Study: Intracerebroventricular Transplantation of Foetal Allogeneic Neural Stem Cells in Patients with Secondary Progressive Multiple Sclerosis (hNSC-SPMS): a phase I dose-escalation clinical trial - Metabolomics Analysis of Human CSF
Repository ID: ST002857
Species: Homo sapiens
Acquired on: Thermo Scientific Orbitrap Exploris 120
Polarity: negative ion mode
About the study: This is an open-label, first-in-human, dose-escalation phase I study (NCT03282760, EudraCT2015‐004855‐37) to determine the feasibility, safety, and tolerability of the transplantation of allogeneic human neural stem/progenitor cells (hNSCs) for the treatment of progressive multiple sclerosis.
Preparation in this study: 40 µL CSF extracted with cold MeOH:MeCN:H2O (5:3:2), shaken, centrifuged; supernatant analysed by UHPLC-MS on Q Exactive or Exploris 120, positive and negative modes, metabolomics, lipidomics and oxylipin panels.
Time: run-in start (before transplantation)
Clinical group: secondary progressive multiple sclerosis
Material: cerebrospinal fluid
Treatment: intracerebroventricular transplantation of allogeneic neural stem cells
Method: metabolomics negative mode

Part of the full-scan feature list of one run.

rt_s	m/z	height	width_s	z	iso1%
225	516.3908	1.4e5	2	-	-
225	687.5785	1.2e5	2	-	-
225	443.1415	1.2e5	3	-	-
225	779.1158	1.1e5	2	-	-
225	819.1367	9.9e4	3	-	-
225	372.2938	9.4e4	3	-	-
225	313.1146	8.3e4	3	-	-
225	411.1698	8.1e4	2	-	-
225	128.0353	1.1e6	1	-	-
225	103.0401	1.0e6	2	-	-
225	593.1224	6.7e5	8	-	-
225	701.5941	5.5e5	8	1	44
225	507.1216	5.3e5	7	1	40
225	103.0037	4.2e5	2	-	-
225	685.1153	4.1e5	2	1	55
225	121.0295	2.0e5	3	-	-
225	607.2024	2.0e5	2	-	-
225	170.0071	2.0e5	2	-	-
225	222.1249	1.7e5	5	-	-
225	721.0926	1.3e5	2	-	-
225	723.0899	1.3e5	1	-	-
225	160.9375	1.3e5	2	-	-
225	617.2313	1.2e5	2	-	-
225	445.2391	1.2e5	3	-	-
225	173.0455	1.1e5	2	-	-
225	165.0556	1.0e5	2	-	-
225	171.0664	1.0e5	2	-	-
225	743.1934	9.8e4	4	-	-
225	631.2469	9.7e4	2	-	-
225	161.1004	9.1e4	2	-	-
225	112.9992	8.5e4	2	-	-
225	535.1350	7.9e4	5	-	-
225	449.0611	7.7e4	2	-	-
225	156.0014	7.7e4	2	-	-
225	547.4221	7.5e4	2	-	-
225	444.2450	6.8e4	2	-	-
225	819.5948	6.7e4	3	-	-
225	152.9864	6.6e4	1	-	-
225	122.0244	6.5e4	2	-	-
226	167.0381	7.8e5	1	-	-
226	519.3907	7.4e5	3	1	32
226	445.0848	6.7e5	8	1	35
226	669.1749	4.5e5	2	-	-
226	670.1754	3.2e5	2	1	53
226	94.9806	3.1e5	2	-	-
226	129.0557	2.9e5	5	-	-
226	149.0608	2.8e5	2	-	-
226	403.3064	2.7e5	5	1	27
226	232.9246	2.7e5	1	-	-
226	216.0626	2.3e5	1	-	-
226	117.0193	2.1e5	2	-	-
226	116.0353	2.1e5	2	-	-
226	371.0659	1.8e5	6	-	-
226	341.1089	1.8e5	1	-	-
226	671.1181	1.7e5	1	-	-
226	536.3809	1.5e5	4	-	-
226	185.0431	1.5e5	1	-	-
226	159.0663	1.4e5	3	-	-
226	337.2361	1.2e5	2	-	-
226	820.6075	1.2e5	2	-	-
226	140.9861	1.1e5	2	-	-
226	215.0924	1.1e5	2	-	-
226	202.0469	9.5e4	2	-	-
226	433.0665	8.9e4	2	-	-
226	112.0153	8.6e4	3	-	-
226	156.9123	8.3e4	3	-	-
226	311.0993	8.2e4	4	-	-
226	131.0713	7.4e4	2	-	-
226	761.5811	7.3e4	2	-	-
226	185.0820	7.2e4	2	-	-
226	843.6598	7.1e4	2	-	-
226	187.0724	6.6e4	2	-	-
226	522.1374	4.7e5	23	-	-
226	846.6228	3.9e5	2	1	40
226	160.9355	3.6e5	2	-	-
226	92.9280	2.5e5	5	-	-
226	116.9724	2.4e5	23	-	-
226	179.0350	2.4e5	2	-	-
226	136.8632	2.3e5	2	-	-
226	201.9061	1.7e5	2	-	-
226	519.1037	1.7e5	3	1	33
226	871.6912	1.5e5	3	1	64
226	75.0088	1.4e5	5	-	-
226	198.9316	1.1e5	4	-	-
226	131.0350	1.1e5	4	-	-
226	729.1414	1.1e5	2	-	-
226	118.9695	8.9e4	4	-	-
226	130.9573	8.6e4	2	-	-
226	176.8842	8.6e4	1	-	-
226	179.0562	8.4e4	2	-	-
226	371.1202	7.4e4	3	-	-
226	705.0971	7.1e4	3	-	-
226	136.8917	7.9e5	2	-	-
226	78.9189	5.1e5	40	-	-
226	351.2028	4.5e5	3	-	-
226	655.1591	3.5e5	4	1	54
226	135.8948	3.0e5	1	-	-
226	221.8005	2.6e5	2	-	-
226	167.8366	2.6e5	1	-	-
226	147.9465	2.5e5	9	-	-
226	94.9251	2.3e5	2	-	-
226	818.5918	1.7e5	2	-	-
226	132.9002	1.5e5	2	-	-
226	161.9136	1.2e5	2	-	-
226	137.8919	1.1e5	2	-	-
226	403.3247	1.0e5	4	-	-
226	524.1340	9.7e4	6	-	-
226	103.9567	9.5e4	2	-	-
226	223.7984	3.2e5	2	-	-
226	214.8328	2.3e5	2	-	-
226	169.8337	2.2e5	1	-	-
226	212.8347	2.2e5	2	-	-
226	225.7958	1.6e5	2	-	-
226	869.6752	1.4e5	3	-	-
226	100.9336	1.2e5	5	-	-
226	672.1186	6.4e4	2	-	-
227	173.0819	2.3e5	2	-	-
227	145.0507	1.8e5	3	-	-
227	170.8332	1.3e5	2	-	-
227	180.9568	7.0e4	2	-	-
227	521.1373	1.3e6	21	-	-
227	187.0976	2.6e5	3	-	-
227	208.9346	1.8e5	2	-	-
227	210.9314	1.1e5	2	-	-
227	245.8450	1.0e5	2	-	-
227	164.9287	6.5e4	2	-	-
227	234.9758	6.1e5	2	-	-
227	217.0031	5.9e5	2	1	8
227	523.1334	3.0e5	12	-	-
227	236.9713	2.2e5	2	-	-
227	119.9470	1.8e5	2	-	-
227	283.0285	1.3e5	1	-	-
227	291.0074	1.1e5	1	-	-
227	202.9874	9.5e4	2	-	-
227	171.0277	9.4e4	4	-	-
227	121.9440	7.3e4	2	-	-
228	201.0255	1.1e6	1	1	12
228	146.9660	3.8e5	1	-	-
228	235.9737	3.7e5	2	-	-
228	156.9909	3.0e5	2	-	-
228	223.0206	2.4e5	3	-	-
228	187.0099	1.8e5	1	-	-
228	174.0020	1.5e5	1	-	-
228	305.0232	1.2e5	3	-	-
228	209.0043	1.1e5	2	-	-
228	653.1435	7.7e4	7	-	-
228	124.0016	7.0e4	2	-	-
228	146.9831	6.6e4	1	-	-
228	142.9752	6.3e4	2	-	-
228	272.8832	4.3e5	1	-	-
228	157.0870	2.5e5	6	-	-
228	269.2122	2.0e5	5	1	19
228	143.0714	1.3e5	8	-	-
228	171.1027	3.3e5	2	1	12
228	274.8791	2.7e5	3	-	-
228	185.1183	1.6e5	5	-	-
228	297.2435	1.1e5	7	-	-
228	174.9536	1.0e5	1	-	-
228	162.9312	8.1e4	1	-	-
228	200.8929	1.3e6	1	-	-
228	277.8744	6.4e5	1	-	-
228	118.9242	4.7e5	1	-	-
228	278.8706	4.2e5	1	-	-
228	180.9405	3.2e5	1	-	-
228	176.9493	2.9e5	2	-	-
228	122.9695	2.2e5	1	-	-
228	156.9973	1.7e5	2	-	-
228	213.1496	1.4e5	2	-	-
228	242.1761	1.3e5	1	-	-
228	161.9137	9.0e4	1	-	-
228	199.1340	8.8e4	3	-	-
228	100.9676	7.8e4	1	-	-
228	416.8145	7.5e4	1	-	-
228	438.8165	7.4e4	1	-	-
228	279.8705	7.1e4	1	-	-
228	297.1531	6.6e4	1	-	-
228	417.2859	6.4e4	12	-	-
229	96.9601	1.2e6	2	-	-
229	98.9720	1.0e6	2	-	-
229	178.9449	5.2e5	1	-	-
229	96.9763	1.9e5	2	-	-
229	356.8475	1.7e5	1	-	-
229	122.0724	1.6e5	2	-	-
229	137.8919	1.3e5	3	-	-
229	316.8900	1.3e5	2	-	-
229	158.9931	1.3e5	2	-	-
229	311.1688	1.2e5	2	-	-
229	202.9289	1.1e5	1	-	-
229	436.8205	1.0e5	1	-	-
229	216.9094	9.9e4	2	-	-
229	240.9081	9.6e4	2	-	-
229	238.8915	9.3e4	2	-	-
229	260.8734	9.0e4	2	-	-
229	244.9394	8.8e4	1	-	-
229	318.8846	8.5e4	1	-	-
229	258.9178	8.0e4	2	-	-
229	173.0091	7.0e4	4	-	-
229	392.8242	6.8e4	1	-	-
229	320.8804	6.7e4	1	-	-
229	136.8917	1.1e6	3	-	-
229	135.8948	4.2e5	3	-	-
229	236.9160	3.0e5	2	-	-
229	238.9120	2.4e5	2	-	-
229	132.9002	1.9e5	2	-	-
229	290.9033	1.6e5	2	-	-
229	292.8997	1.1e5	2	-	-
229	143.1078	9.9e4	6	-	-
229	337.7965	9.2e4	3	-	-
229	338.7952	8.9e4	3	-	-
229	196.8854	8.7e4	1	-	-
229	325.1843	7.6e4	2	-	-
229	317.9222	7.4e4	2	-	-
229	334.7974	7.3e4	4	-	-
229	372.8625	6.8e4	2	-	-
229	256.9223	6.8e4	2	-	-
229	257.1758	4.8e5	1	-	-
229	157.1234	3.9e5	3	1	10
229	352.8562	2.4e5	2	1	33
229	340.7960	1.3e5	2	-	-
229	238.8701	1.6e5	8	-	-
230	171.1391	4.0e5	2	1	13
230	88.9880	3.8e5	5	-	-
230	240.8708	2.7e5	6	-	-
230	237.8712	1.6e5	8	1	27
230	234.8721	1.3e5	12	-	-
230	149.9447	1.1e5	8	-	-
230	255.1966	6.4e4	1	-	-
230	271.2279	1.1e5	3	-	-
230	242.8727	1.1e5	4	-	-
230	236.8705	9.1e4	6	-	-
230	203.8689	9.1e4	5	-	-
231	130.9312	3.4e5	3	-	-
231	185.1547	1.1e5	5	-	-
231	205.8671	7.8e4	4	-	-
231	132.9294	1.7e5	6	-	-
231	114.9363	5.5e5	9	-	-
231	172.9579	2.5e5	13	-	-
231	99.0064	2.3e5	13	-	-
231	116.9344	2.4e5	8	-	-
231	221.0668	1.3e5	18	-	-
232	273.8831	1.2e5	10	-	-
232	94.9806	3.2e5	4	-	-
232	199.1703	2.3e5	2	1	15
232	339.0029	8.7e4	12	-	-
232	222.9367	7.9e4	12	-	-
232	133.0143	6.7e4	18	-	-
232	176.8953	9.0e4	12	-	-
233	329.2698	1.1e5	3	1	25
233	213.1860	1.0e5	4	-	-
233	389.0765	9.7e4	32	-	-
233	328.9844	6.5e4	7	-	-
233	383.1895	3.7e5	3	1	22
233	130.9312	3.3e5	4	-	-
233	118.9269	1.8e5	14	-	-
233	379.2521	9.1e4	3	-	-
233	225.1860	1.2e5	2	-	-
234	272.8832	5.6e5	12	-	-
234	192.9114	2.6e5	13	-	-
234	196.9045	6.8e4	8	-	-
235	195.9058	6.9e5	14	-	-
235	227.2017	2.6e5	17	-	-
235	166.0405	2.8e5	4	-	-
235	120.0316	2.2e5	4	-	-
235	167.0380	1.6e5	2	-	-
235	196.9101	7.4e4	13	-	-
236	106.0411	9.8e4	3	-	-
238	161.1004	1.4e5	10	-	-
238	96.9697	3.4e5	20	-	-
239	78.9591	8.7e4	17	-	-
240	294.8311	1.3e5	8	-	-
240	196.8949	6.5e4	11	-	-
240	174.8872	6.3e4	18	-	-
241	166.0405	2.1e5	3	-	-
241	149.0096	2.0e5	15	-	-
241	256.8463	1.7e5	15	-	-
241	167.0377	1.5e5	9	-	-
241	217.8540	8.8e4	11	-	-
241	314.0824	8.5e4	2	-	-
242	216.8538	3.5e5	12	-	-
242	191.0197	2.7e5	16	-	-
246	106.0411	1.3e5	4	-	-
250	204.9706	2.8e5	13	-	-
250	181.0095	2.4e5	8	-	-
250	246.9812	2.0e5	18	-	-
250	286.9738	1.5e5	11	-	-
250	310.9350	9.9e4	7	-	-
250	392.9380	7.9e4	6	-	-
250	182.9887	7.4e4	8	-	-
250	376.9067	6.6e4	5	-	-
250	368.9767	6.5e4	7	-	-
251	116.9725	2.1e5	5	-	-
251	270.9425	1.2e5	8	-	-
251	176.9837	8.5e4	12	-	-
251	328.9844	7.0e4	8	-	-
251	352.9454	1.1e5	8	-	-
251	389.3087	1.3e5	4	-	-
251	162.9601	8.5e4	14	-	-
252	167.0377	1.2e5	2	-	-
254	314.0824	6.9e4	5	-	-
254	116.9725	1.6e5	22	-	-
254	167.0377	1.2e5	28	-	-
256	389.3087	1.1e5	8	-	-
258	97.0408	7.4e4	10	-	-
258	93.0207	1.2e5	14	-	-
259	65.0145	2.1e5	18	-	-
260	93.0207	1.2e5	2	-	-
264	97.0408	8.8e4	19	-	-
266	109.0408	1.0e5	19	-	-
269	109.0407	9.2e4	2	-	-
270	98.0248	1.5e5	25	-	-
272	98.0248	1.6e5	2	-	-
272	93.0207	1.2e5	15	-	-
272	109.0408	8.4e4	6	-	-
276	96.9697	1.5e5	5	-	-
276	98.0248	1.7e5	7	-	-
278	96.9697	1.5e5	1	-	-
279	93.0207	1.2e5	4	-	-
281	96.9697	1.4e5	13	-	-
281	167.0377	8.3e4	3	-	-
282	109.0408	7.6e4	19	-	-
282	114.9341	1.4e5	4	-	-
285	93.0207	1.3e5	1	-	-
285	98.0248	1.8e5	8	-	-
286	115.0513	1.0e5	34	-	-
292	93.0207	1.3e5	7	-	-
293	115.0513	1.1e5	12	-	-
295	93.0207	1.1e5	2	-	-
299	187.0099	1.6e5	19	-	-
